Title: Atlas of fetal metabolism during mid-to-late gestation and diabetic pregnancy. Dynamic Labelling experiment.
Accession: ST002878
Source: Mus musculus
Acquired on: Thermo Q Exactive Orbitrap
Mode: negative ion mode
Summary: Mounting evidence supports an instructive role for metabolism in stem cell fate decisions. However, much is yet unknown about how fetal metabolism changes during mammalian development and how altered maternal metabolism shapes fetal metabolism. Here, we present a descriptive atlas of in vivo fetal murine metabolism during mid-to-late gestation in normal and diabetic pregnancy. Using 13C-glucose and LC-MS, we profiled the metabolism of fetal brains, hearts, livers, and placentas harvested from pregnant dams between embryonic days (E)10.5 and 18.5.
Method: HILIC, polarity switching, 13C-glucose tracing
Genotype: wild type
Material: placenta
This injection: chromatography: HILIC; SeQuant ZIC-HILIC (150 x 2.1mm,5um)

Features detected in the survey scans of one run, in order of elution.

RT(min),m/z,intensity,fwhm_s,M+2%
6.12,210.0370,8.0e4,14,-
6.12,178.0261,8.0e4,14,-
6.12,237.8631,7.8e4,24,-
6.12,281.0033,7.6e4,14,-
6.12,306.0404,7.5e4,14,-
6.12,214.0837,7.5e4,26,-
6.12,153.0307,7.4e4,14,-
6.12,328.0424,7.4e4,11,-
6.12,421.2535,7.1e4,11,-
6.12,351.9954,6.7e4,14,-
6.12,136.0153,6.6e4,18,-
6.12,282.0138,6.6e4,26,-
6.12,432.8127,6.0e4,21,-
6.12,181.9844,5.9e4,18,-
6.12,254.8701,5.4e4,24,-
6.12,237.0996,4.9e4,14,-
6.12,476.8026,4.8e4,14,-
6.12,258.9441,4.3e4,14,-
6.12,302.9334,4.2e4,11,-
6.12,210.8804,4.2e4,24,-
6.12,416.8778,4.0e4,11,-
6.12,314.0399,4.0e4,11,-
6.12,324.9925,3.7e4,11,-
6.12,168.9530,3.7e4,24,-
6.12,296.8998,3.6e4,14,-
6.12,338.8135,3.5e4,17,-
6.16,260.1490,2.1e5,17,-
6.16,239.0314,1.6e5,14,-
6.16,481.1780,1.5e5,11,-
6.16,309.0928,1.3e5,17,-
6.16,460.0606,1.2e5,14,-
6.16,101.0263,9.2e4,14,-
6.16,381.2223,9.0e4,17,-
6.16,223.0574,9.0e4,14,-
6.16,467.2218,8.8e4,11,-
6.16,231.0970,8.2e4,20,-
6.16,398.0604,8.1e4,17,-
6.16,326.0745,6.6e4,14,-
6.16,303.9018,6.6e4,18,-
6.16,376.9428,5.9e4,14,-
6.16,236.9560,5.6e4,14,-
6.16,479.1985,5.4e4,11,-
6.16,124.9864,4.9e4,50,-
6.16,519.1333,4.6e4,11,-
6.21,272.0876,2.1e5,14,-
6.21,471.0670,1.9e5,15,-
6.21,310.0765,1.6e5,14,-
6.21,385.9314,1.5e5,15,-
6.21,293.9175,1.3e5,17,-
6.21,369.0258,1.1e5,11,-
6.21,403.9029,1.0e5,12,-
6.21,457.8717,8.8e4,15,-
6.21,435.1715,5.4e4,24,-
6.21,84.0075,3.5e4,68,-
6.26,361.0904,1.8e5,12,-
6.26,246.0403,1.6e5,15,-
6.26,421.0436,1.5e5,15,-
6.26,432.1074,1.3e5,12,-
6.31,225.9596,1.9e5,18,-
6.31,386.9325,1.7e5,15,-
6.31,121.9902,1.3e5,15,-
6.31,399.9259,8.4e4,12,-
6.36,589.8555,1.8e5,12,-
6.36,329.0233,1.5e5,18,-
6.36,263.9549,1.4e5,15,-
6.36,197.9829,1.2e5,15,-
6.36,188.9724,1.2e5,15,-
6.36,228.0627,9.3e4,15,-
6.36,256.0485,9.2e4,18,-
6.36,520.9993,8.6e4,15,-
6.36,159.0647,6.2e4,23,-
6.41,439.8219,1.9e5,18,-
6.41,482.8515,1.9e5,9,-
6.41,363.8720,1.0e5,18,-
6.45,499.7855,1.9e5,18,-
6.45,194.9909,1.7e5,18,-
6.45,176.0423,1.5e5,13,-
6.45,190.0342,1.5e5,68,-
6.45,137.0339,1.3e5,26,-
6.45,110.0708,1.0e5,13,-
6.45,155.0574,8.9e4,13,-
6.45,136.0499,6.3e4,63,-
6.51,278.8504,2.1e5,35,-
6.51,496.7090,1.9e5,32,-
6.51,260.8784,1.5e5,35,-
6.51,331.5534,1.4e5,13,-
6.51,342.8237,1.1e5,35,-
6.51,194.9064,1.1e5,44,-
6.51,219.0262,1.0e5,13,-
6.51,236.8704,7.7e4,32,-
6.51,140.9379,7.1e4,66,-
6.51,398.7900,6.9e4,29,-
6.51,179.9279,6.0e4,32,-
6.51,309.1079,5.9e4,23,-
6.51,120.0551,4.7e4,29,-
6.51,114.9346,4.0e4,13,-
6.51,238.8964,3.9e4,23,-
6.57,112.9864,2.1e5,13,-
6.57,432.7355,2.0e5,32,-
6.57,71.0123,1.9e5,57,-
